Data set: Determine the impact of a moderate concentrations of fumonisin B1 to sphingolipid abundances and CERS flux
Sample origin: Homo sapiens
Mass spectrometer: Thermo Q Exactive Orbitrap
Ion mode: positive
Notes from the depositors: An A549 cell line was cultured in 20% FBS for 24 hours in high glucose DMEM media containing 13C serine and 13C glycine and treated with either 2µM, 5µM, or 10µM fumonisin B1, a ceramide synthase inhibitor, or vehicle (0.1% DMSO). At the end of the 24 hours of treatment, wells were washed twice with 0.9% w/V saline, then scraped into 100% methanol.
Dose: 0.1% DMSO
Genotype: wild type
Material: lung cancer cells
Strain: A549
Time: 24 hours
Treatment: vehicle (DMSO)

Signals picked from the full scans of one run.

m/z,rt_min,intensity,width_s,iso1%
766.574,11.85,6.2e7,4,50
834.601,11.85,5.2e7,9,54
692.523,11.85,2.7e6,4,34
766.678,11.87,1.3e7,4,45
742.574,11.87,1.2e7,5,52
1458.091,11.87,8.3e6,4,99
846.279,11.87,4.3e6,3,23
754.538,11.87,4.1e6,4,55
1485.955,11.87,3.6e6,4,79
816.590,11.87,3.5e6,4,54
1472.049,11.87,3.4e6,4,91
1468.927,11.87,2.6e6,4,96
746.510,11.88,6.2e6,4,47
1508.105,11.88,4.5e6,5,90
1478.154,11.88,3.2e6,4,74
1526.155,11.88,3.1e6,5,96
724.528,11.89,2.4e8,4,46
610.184,11.89,1.5e7,4,49
1494.149,11.89,1.5e7,4,84
1448.049,11.89,1.4e7,3,87
583.508,11.89,1.3e7,4,44
1544.162,11.89,5.6e6,7,92
706.574,11.89,4.2e6,6,48
1570.179,11.90,6.9e6,9,-
1594.178,11.90,3.7e6,4,105
1532.161,11.90,3.5e6,5,73
701.531,11.90,2.4e6,10,-
1484.106,11.91,6.4e7,4,92
768.589,11.91,5.3e7,5,49
744.591,11.91,2.2e7,9,46
1528.169,11.91,7.8e6,5,92
822.601,11.91,5.3e6,12,-
1504.168,11.91,3.0e6,6,98
571.579,11.91,5.2e6,5,38
553.568,11.92,1.2e7,5,41
700.528,11.92,5.6e6,10,-
1151.365,11.92,2.2e6,5,134
760.585,11.93,2.6e9,6,48
1520.163,11.93,2.3e8,5,97
820.359,11.93,1.9e7,5,33
1536.623,11.93,1.7e7,5,66
774.542,11.93,6.3e6,6,53
1571.182,11.93,6.2e6,9,-
798.540,11.93,5.1e6,7,50
1534.121,11.93,4.6e6,6,78
1543.149,11.93,3.1e6,6,-
1461.107,11.93,2.6e6,7,70
1531.655,11.93,2.4e6,3,84
819.609,11.93,2.4e6,8,-
823.604,11.93,2.4e6,10,30
760.304,11.94,5.3e8,5,30
777.327,11.94,1.8e8,5,30
782.567,11.94,5.0e7,8,48
1519.597,11.94,2.1e7,4,53
792.590,11.95,1.6e7,11,53
782.283,11.95,1.1e7,6,29
1541.579,11.95,2.6e6,3,73
1552.171,11.95,2.5e6,7,121
1478.117,11.96,1.9e7,5,105
740.521,11.97,2.7e6,6,35
718.538,11.98,5.9e7,5,45
1510.122,11.98,2.0e7,4,95
577.519,11.98,1.8e7,5,36
818.606,11.98,4.2e6,10,-
730.574,11.98,3.1e6,6,42
1508.161,11.98,2.7e6,6,99
860.616,11.98,9.6e6,6,49
1468.075,11.98,4.0e6,4,64
784.571,11.98,2.2e6,3,-
750.544,11.99,8.4e7,5,45
748.586,11.99,2.4e7,11,45
609.524,11.99,4.6e6,5,41
1554.185,11.99,4.1e6,5,88
735.628,11.99,2.3e6,4,44
772.525,12.00,2.3e6,4,56
794.605,12.01,5.0e7,5,47
1533.612,12.01,4.8e6,4,72
688.528,12.01,2.4e6,4,41
1550.639,12.01,2.3e6,4,77
774.318,12.02,2.0e8,4,32
791.343,12.02,3.7e7,4,33
1546.179,12.02,3.4e7,5,105
1504.132,12.02,8.6e6,6,-
1536.138,12.02,6.5e6,5,119
1547.628,12.02,6.1e6,3,72
796.299,12.02,5.8e6,4,34
550.629,12.02,5.0e6,7,49
834.375,12.02,3.8e6,4,40
1563.211,12.02,2.9e6,5,89
803.632,12.03,5.6e7,6,49
732.590,12.03,8.6e6,6,39
824.556,12.03,2.8e6,6,37
1580.201,12.03,2.5e6,5,99
809.586,12.04,1.4e7,7,-
802.626,12.04,2.4e6,5,-
786.601,12.05,9.0e8,7,49
834.601,12.05,3.7e7,6,53
1505.135,12.05,8.9e6,6,73
798.600,12.05,8.4e6,12,65
1572.195,12.05,3.6e7,5,97
